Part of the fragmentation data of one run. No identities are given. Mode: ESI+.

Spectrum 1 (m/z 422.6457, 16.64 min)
|Product m/z|intensity|
|:---|:---|
|134.092|386|
|135.020|49|
|148.116|105|
|195.087|40|
|296.217|68|
|297.253|25|
|322.215|73|
|323.223|48|
|336.264|999|
|337.249|378|
|338.247|57|
|350.259|128|
|351.254|78|
|352.343|24|
|364.356|24|
|405.345|22|

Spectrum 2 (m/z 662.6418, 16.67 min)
|Product m/z|intensity|
|:---|:---|
|218.088|136|
|236.061|36|
|336.134|972|
|337.169|182|
|354.160|138|
|355.079|23|
|449.198|252|
|450.198|68|
|451.248|20|
|467.265|23|
|495.236|21|
|549.244|999|
|550.244|220|
|551.283|63|
|552.214|22|

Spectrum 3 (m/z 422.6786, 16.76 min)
|Product m/z|intensity|
|:---|:---|
|120.065|32|
|134.096|167|
|148.131|103|
|149.076|26|
|195.096|40|
|296.212|29|
|322.245|75|
|323.287|25|
|336.238|999|
|337.234|290|
|338.226|50|
|350.259|90|
|351.258|70|
|352.236|26|
|377.188|23|

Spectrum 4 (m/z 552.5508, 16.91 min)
|Product m/z|intensity|
|:---|:---|
|186.004|132|
|212.009|75|
|213.082|114|
|215.044|63|
|217.033|117|
|229.043|659|
|230.053|132|
|240.979|83|
|247.052|83|
|256.062|516|
|257.043|657|
|258.073|127|
|296.322|999|
|297.355|184|
|298.182|66|
|314.354|222|
|480.295|66|
|532.448|81|
|533.407|75|
|534.569|826|
|535.515|277|
|536.527|72|

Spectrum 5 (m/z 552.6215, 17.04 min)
|Product m/z|intensity|
|:---|:---|
|185.989|56|
|187.043|40|
|196.960|42|
|201.112|41|
|213.061|50|
|229.056|415|
|230.020|49|
|241.078|69|
|241.997|62|
|247.048|47|
|256.058|350|
|257.051|480|
|258.045|163|
|296.336|943|
|297.297|166|
|314.332|204|
|327.156|52|
|493.376|52|
|534.545|999|
|535.207|39|
|535.546|531|
|536.407|68|

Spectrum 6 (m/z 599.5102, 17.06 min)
|Product m/z|intensity|
|:---|:---|
|215.112|294|
|284.892|353|
|285.049|278|
|343.209|204|
|366.380|456|
|367.354|530|
|373.202|326|
|391.093|289|
|415.128|231|
|423.199|249|
|431.123|428|
|515.123|268|
|516.172|274|
|555.023|349|
|555.223|493|
|555.434|398|
|556.209|339|
|565.291|255|
|580.353|999|
|581.144|296|
|582.306|211|
|583.582|238|

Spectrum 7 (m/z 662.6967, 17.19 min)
|Product m/z|intensity|
|:---|:---|
|218.098|87|
|219.046|39|
|236.077|22|
|336.132|889|
|337.121|162|
|354.136|116|
|435.124|20|
|449.219|257|
|450.210|66|
|495.185|28|
|549.267|999|
|550.232|234|
|551.257|21|
|562.219|28|

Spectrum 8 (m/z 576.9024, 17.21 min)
|Product m/z|intensity|
|:---|:---|
|280.240|73|
|296.314|999|
|297.347|125|
|314.328|245|
|315.352|52|
|558.534|853|
|559.539|394|
|560.537|610|
|575.341|204|

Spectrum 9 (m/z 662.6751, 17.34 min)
|Product m/z|intensity|
|:---|:---|
|218.101|127|
|219.085|47|
|236.089|43|
|336.141|999|
|337.177|136|
|338.093|20|
|354.123|92|
|449.229|387|
|450.190|64|
|451.292|25|
|467.177|28|
|495.257|31|
|543.353|30|
|549.235|995|
|550.240|191|
|551.272|94|
|552.113|24|
|607.304|24|

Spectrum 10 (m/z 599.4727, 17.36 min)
|Product m/z|intensity|
|:---|:---|
|250.053|274|
|284.967|999|
|286.011|243|
|301.116|296|
|310.160|304|
|349.233|373|
|362.085|228|
|371.172|458|
|433.709|308|
|465.174|276|
|541.303|480|
|543.521|405|
|545.616|323|
|555.154|959|
|556.111|527|
|570.513|320|
|571.712|242|
|580.492|856|
|581.108|295|
|581.518|336|
|582.201|690|
|583.418|439|

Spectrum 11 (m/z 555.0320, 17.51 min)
|Product m/z|intensity|
|:---|:---|
|218.001|71|
|230.033|67|
|239.126|81|
|256.069|140|
|257.102|168|
|258.032|127|
|270.196|67|
|297.231|59|
|371.300|95|
|405.328|61|
|467.192|77|
|493.178|80|
|509.444|70|
|511.128|77|
|521.349|172|
|523.359|97|
|535.224|196|
|535.524|79|
|536.296|89|
|538.498|92|
|539.069|76|
|553.384|999|

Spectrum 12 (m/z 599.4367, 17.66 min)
|Product m/z|intensity|
|:---|:---|
|237.086|174|
|265.170|197|
|285.022|999|
|285.963|170|
|338.117|162|
|341.103|218|
|371.241|256|
|415.174|319|
|449.253|235|
|531.330|225|
|537.222|413|
|541.356|255|
|543.396|266|
|543.599|187|
|555.220|575|
|559.866|219|
|579.888|170|
|580.632|195|
|581.148|298|
|581.406|224|
|582.381|239|
|597.524|203|

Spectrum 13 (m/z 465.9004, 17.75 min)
|Product m/z|intensity|
|:---|:---|
|298.254|441|
|325.175|342|
|326.193|927|
|333.091|387|
|335.041|702|
|336.110|620|
|337.117|661|
|373.266|490|
|410.222|386|
|411.181|315|
|416.223|398|
|417.190|999|
|423.231|554|
|423.731|382|
|424.261|396|
|430.264|706|
|431.267|753|
|431.806|411|
|437.213|567|
|438.259|368|
|444.270|482|
|450.704|654|

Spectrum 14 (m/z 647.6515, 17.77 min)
|Product m/z|intensity|
|:---|:---|
|235.013|180|
|273.034|27|
|291.099|101|
|311.110|42|
|329.129|116|
|330.085|45|
|335.280|25|
|337.208|31|
|347.154|156|
|348.126|53|
|385.180|348|
|386.183|76|
|403.252|76|
|423.190|31|
|441.267|999|
|442.278|326|
|443.155|32|
|535.325|56|
|591.370|506|
|592.304|165|
|593.401|33|
|645.266|27|

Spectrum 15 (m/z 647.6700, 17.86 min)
|Product m/z|intensity|
|:---|:---|
|217.016|27|
|235.028|161|
|273.116|38|
|291.096|122|
|292.056|31|
|329.152|143|
|347.168|139|
|348.134|36|
|375.141|60|
|385.224|385|
|386.221|102|
|403.239|44|
|423.214|31|
|441.261|999|
|442.286|239|
|443.201|30|
|479.302|44|
|535.250|91|
|536.321|31|
|591.341|437|
|592.313|171|
|593.350|33|

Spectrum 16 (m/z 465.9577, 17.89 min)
|Product m/z|intensity|
|:---|:---|
|297.201|348|
|324.166|343|
|326.152|824|
|333.084|317|
|335.133|999|
|336.088|425|
|337.110|964|
|373.237|360|
|410.253|399|
|416.758|297|
|417.276|501|
|424.798|294|
|425.221|300|
|430.220|840|
|430.759|426|
|431.294|500|
|431.696|391|
|432.285|321|
|444.252|414|
|444.749|311|
|450.758|490|
|451.281|303|

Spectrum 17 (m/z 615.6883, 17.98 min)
|Product m/z|intensity|
|:---|:---|
|261.154|49|
|315.247|85|
|335.209|60|
|337.242|156|
|339.260|125|
|349.320|79|
|385.268|64|
|423.367|57|
|431.282|73|
|463.331|63|
|489.360|80|
|503.094|56|
|505.322|54|
|523.406|367|
|524.391|95|
|531.411|68|
|541.472|118|
|543.375|57|
|557.388|101|
|596.314|52|
|597.446|999|
|598.405|272|

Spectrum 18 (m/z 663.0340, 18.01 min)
|Product m/z|intensity|
|:---|:---|
|218.038|44|
|219.099|36|
|336.162|799|
|337.128|141|
|338.141|37|
|354.175|110|
|378.265|38|
|405.222|29|
|449.218|313|
|450.202|47|
|467.212|32|
|495.185|146|
|496.210|133|
|549.249|999|
|550.239|293|
|551.247|505|
|552.326|156|
|590.491|30|
|591.549|37|
|607.268|326|
|608.290|45|
|647.364|31|

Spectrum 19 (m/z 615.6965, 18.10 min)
|Product m/z|intensity|
|:---|:---|
|255.077|42|
|277.303|40|
|333.228|53|
|335.291|75|
|337.240|177|
|385.350|67|
|389.304|49|
|413.375|39|
|443.211|41|
|487.333|42|
|491.241|100|
|503.445|87|
|505.403|60|
|506.407|61|
|517.441|63|
|523.446|234|
|531.411|80|
|541.425|101|
|542.338|67|
|545.366|75|
|597.424|999|
|598.421|281|

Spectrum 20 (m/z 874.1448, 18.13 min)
|Product m/z|intensity|
|:---|:---|
|381.228|146|
|435.317|130|
|461.294|133|
|519.363|130|
|537.324|139|
|575.424|148|
|593.343|604|
|594.367|217|
|595.361|999|
|596.456|366|
|597.528|210|
|599.381|152|
|601.433|219|
|763.530|172|
|764.583|159|
|766.491|148|
|789.467|185|
|791.471|130|
|837.596|132|
|843.433|153|
|855.757|665|
|856.636|182|

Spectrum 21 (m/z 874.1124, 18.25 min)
|Product m/z|intensity|
|:---|:---|
|351.212|235|
|487.320|229|
|529.429|182|
|575.432|242|
|577.414|209|
|591.405|219|
|593.459|999|
|594.410|382|
|595.391|926|
|596.227|358|
|596.475|243|
|597.485|431|
|599.451|210|
|635.484|195|
|761.588|202|
|763.636|196|
|825.652|239|
|828.490|195|
|832.619|294|
|855.651|443|
|856.084|200|
|856.693|304|

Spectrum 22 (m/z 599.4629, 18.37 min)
|Product m/z|intensity|
|:---|:---|
|245.115|395|
|287.025|511|
|301.991|316|
|306.209|641|
|433.272|393|
|442.240|305|
|455.178|340|
|494.170|458|
|499.022|336|
|524.085|335|
|526.553|380|
|540.647|949|
|541.600|447|
|555.188|999|
|556.320|965|
|559.022|304|
|563.130|337|
|574.671|633|
|577.022|465|
|580.049|676|
|581.243|391|
|581.657|630|

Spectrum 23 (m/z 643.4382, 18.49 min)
|Product m/z|intensity|
|:---|:---|
|196.109|618|
|361.940|581|
|428.149|595|
|436.403|361|
|444.729|439|
|511.293|386|
|519.615|336|
|524.183|333|
|542.739|917|
|550.906|324|
|555.122|647|
|563.366|447|
|596.249|310|
|598.172|537|
|599.211|999|
|600.206|724|
|602.272|323|
|617.303|439|
|624.047|485|
|625.990|334|
|626.868|315|
|634.553|332|

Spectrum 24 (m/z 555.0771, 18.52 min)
|Product m/z|intensity|
|:---|:---|
|329.211|538|
|361.825|523|
|391.772|502|
|454.212|543|
|455.205|999|
|475.774|671|
|490.147|604|
|494.491|590|
|495.363|712|
|496.103|532|
|496.954|667|
|508.808|491|
|511.325|622|
|525.460|504|
|525.973|478|
|527.141|510|
|532.053|531|
|534.417|595|
|536.042|554|
|539.130|509|
|541.934|494|
|552.861|651|

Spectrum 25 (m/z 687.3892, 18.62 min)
|Product m/z|intensity|
|:---|:---|
|301.112|300|
|361.853|712|
|537.176|312|
|538.209|438|
|582.001|425|
|595.897|529|
|597.521|676|
|607.991|301|
|610.227|696|
|613.523|750|
|635.272|736|
|639.560|591|
|640.423|429|
|641.227|999|
|641.728|533|
|643.246|900|
|650.273|386|
|656.611|357|
|664.646|305|
|668.270|940|
|669.448|475|
|685.438|433|

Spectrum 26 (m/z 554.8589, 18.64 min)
|Product m/z|intensity|
|:---|:---|
|361.894|515|
|362.794|691|
|449.136|383|
|454.907|399|
|455.156|579|
|455.399|452|
|468.491|388|
|490.807|489|
|491.221|612|
|491.899|426|
|494.975|438|
|495.678|583|
|496.254|724|
|508.835|397|
|516.181|441|
|520.058|492|
|524.693|393|
|527.647|366|
|533.743|540|
|537.379|507|
|539.103|999|
|547.522|482|

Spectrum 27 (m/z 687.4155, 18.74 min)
|Product m/z|intensity|
|:---|:---|
|196.162|161|
|340.147|208|
|361.766|187|
|371.178|186|
|496.931|121|
|555.136|181|
|571.935|151|
|595.965|172|
|597.677|145|
|626.222|131|
|629.022|120|
|640.352|322|
|641.312|163|
|641.527|151|
|641.782|129|
|642.739|344|
|655.334|210|
|668.028|125|
|668.461|999|
|669.347|221|
|674.585|171|
|675.460|143|

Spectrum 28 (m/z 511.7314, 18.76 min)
|Product m/z|intensity|
|:---|:---|
|308.097|501|
|311.022|398|
|436.193|491|
|438.086|896|
|442.116|377|
|449.076|424|
|451.929|378|
|455.154|440|
|466.174|724|
|467.054|807|
|467.524|388|
|468.772|479|
|482.210|662|
|485.908|744|
|492.107|766|
|494.741|514|
|495.598|385|
|496.486|999|
|500.899|383|
|501.715|551|
|503.085|740|
|505.027|466|

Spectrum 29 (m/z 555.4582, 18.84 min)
|Product m/z|intensity|
|:---|:---|
|328.959|302|
|352.184|283|
|362.914|248|
|433.191|296|
|451.472|261|
|460.992|613|
|466.022|342|
|483.116|231|
|491.589|292|
|493.275|657|
|494.482|448|
|497.012|739|
|509.755|443|
|511.161|999|
|511.930|574|
|517.211|255|
|526.712|511|
|527.772|283|
|530.929|244|
|535.525|327|
|539.035|472|
|543.712|477|

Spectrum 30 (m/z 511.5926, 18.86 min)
|Product m/z|intensity|
|:---|:---|
|334.085|480|
|396.960|584|
|399.461|480|
|421.115|429|
|430.363|464|
|447.065|622|
|453.058|559|
|475.959|552|
|478.883|943|
|480.523|659|
|489.268|426|
|489.463|568|
|491.185|494|
|492.108|999|
|493.027|952|
|500.304|743|
|502.272|806|
|503.817|726|
|504.094|664|
|504.708|656|
|509.741|548|
|509.955|474|

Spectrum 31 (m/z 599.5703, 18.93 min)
|Product m/z|intensity|
|:---|:---|
|193.209|197|
|259.112|354|
|376.209|211|
|389.441|182|
|418.773|203|
|449.242|228|
|465.022|220|
|500.395|197|
|514.584|999|
|525.053|178|
|537.061|248|
|537.210|266|
|539.336|310|
|539.784|387|
|549.772|176|
|554.511|224|
|554.768|333|
|555.244|592|
|558.621|266|
|566.494|527|
|588.022|208|
|596.618|175|

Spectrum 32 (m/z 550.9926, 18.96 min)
|Product m/z|intensity|
|:---|:---|
|333.678|24|
|359.855|37|
|361.850|104|
|384.159|29|
|401.282|53|
|446.130|30|
|471.223|24|
|473.951|22|
|489.657|23|
|490.212|31|
|494.719|29|
|504.273|25|
|523.296|29|
|532.363|32|
|533.218|999|
|534.225|333|
|535.222|67|

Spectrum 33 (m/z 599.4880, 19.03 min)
|Product m/z|intensity|
|:---|:---|
|305.116|509|
|335.156|22|
|345.866|309|
|355.271|349|
|357.053|250|
|449.678|856|
|497.209|337|
|536.928|572|
|570.397|722|
|575.520|191|
|581.182|999|
|593.585|428|
|597.740|201|

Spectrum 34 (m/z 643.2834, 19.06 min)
|Product m/z|intensity|
|:---|:---|
|196.143|341|
|314.215|251|
|427.210|426|
|428.241|587|
|429.303|295|
|468.241|637|
|520.709|610|
|530.241|428|
|550.845|191|
|577.773|552|
|583.618|161|
|585.241|189|
|595.920|257|
|598.553|262|
|612.397|168|
|616.272|999|
|619.303|237|
|637.803|191|
|640.248|761|
|640.400|245|
|641.241|197|
|641.432|210|

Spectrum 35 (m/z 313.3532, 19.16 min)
|Product m/z|intensity|
|:---|:---|
|107.147|179|
|109.088|439|
|110.115|124|
|115.022|97|
|119.115|68|
|121.124|136|
|123.135|217|
|124.116|62|
|133.053|135|
|148.115|101|
|149.147|143|
|187.054|94|
|191.116|80|
|227.021|36|
|253.240|52|
|254.116|135|
|267.958|55|
|276.115|133|
|295.803|79|
|296.288|999|
|297.005|171|
|297.292|52|

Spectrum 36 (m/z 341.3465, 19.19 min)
|Product m/z|intensity|
|:---|:---|
|103.053|539|
|108.134|140|
|123.021|127|
|127.082|230|
|137.083|106|
|152.080|295|
|174.209|229|
|177.146|255|
|221.053|234|
|233.210|505|
|238.770|109|
|248.241|602|
|265.084|835|
|266.100|506|
|267.053|250|
|282.896|105|
|285.237|999|
|310.114|94|
|320.958|72|
|322.084|356|
|324.178|488|
|326.895|96|

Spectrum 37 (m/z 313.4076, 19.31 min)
|Product m/z|intensity|
|:---|:---|
|101.115|94|
|103.110|76|
|109.048|490|
|110.071|240|
|123.141|193|
|137.078|98|
|149.050|94|
|161.115|107|
|163.052|130|
|171.022|115|
|211.084|130|
|215.085|149|
|233.084|253|
|238.990|110|
|245.148|672|
|257.116|170|
|267.178|76|
|271.240|54|
|272.146|51|
|294.272|428|
|295.210|269|
|296.259|999|

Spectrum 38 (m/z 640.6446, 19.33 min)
|Product m/z|intensity|
|:---|:---|
|196.087|999|
|197.073|271|
|210.146|64|
|214.086|441|
|214.163|61|
|215.097|92|
|389.897|94|
|426.741|175|
|427.213|278|
|444.679|122|
|499.344|118|
|527.306|211|
|528.319|205|
|532.743|109|
|554.335|104|
|594.242|97|
|600.147|123|
|612.229|304|
|617.493|62|
|622.272|146|
|624.063|68|
|628.428|95|

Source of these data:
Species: Fungi
MS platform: amaZon X
Preparation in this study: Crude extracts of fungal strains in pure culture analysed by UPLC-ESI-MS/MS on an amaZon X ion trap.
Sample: material: crude extract of pure fungal culture; setting: root endosphere isolate; method: UPLC-ESI-MS/MS, amaZon X
Study: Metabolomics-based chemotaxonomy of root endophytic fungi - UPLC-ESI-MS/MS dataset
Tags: Endophytes, Fungi
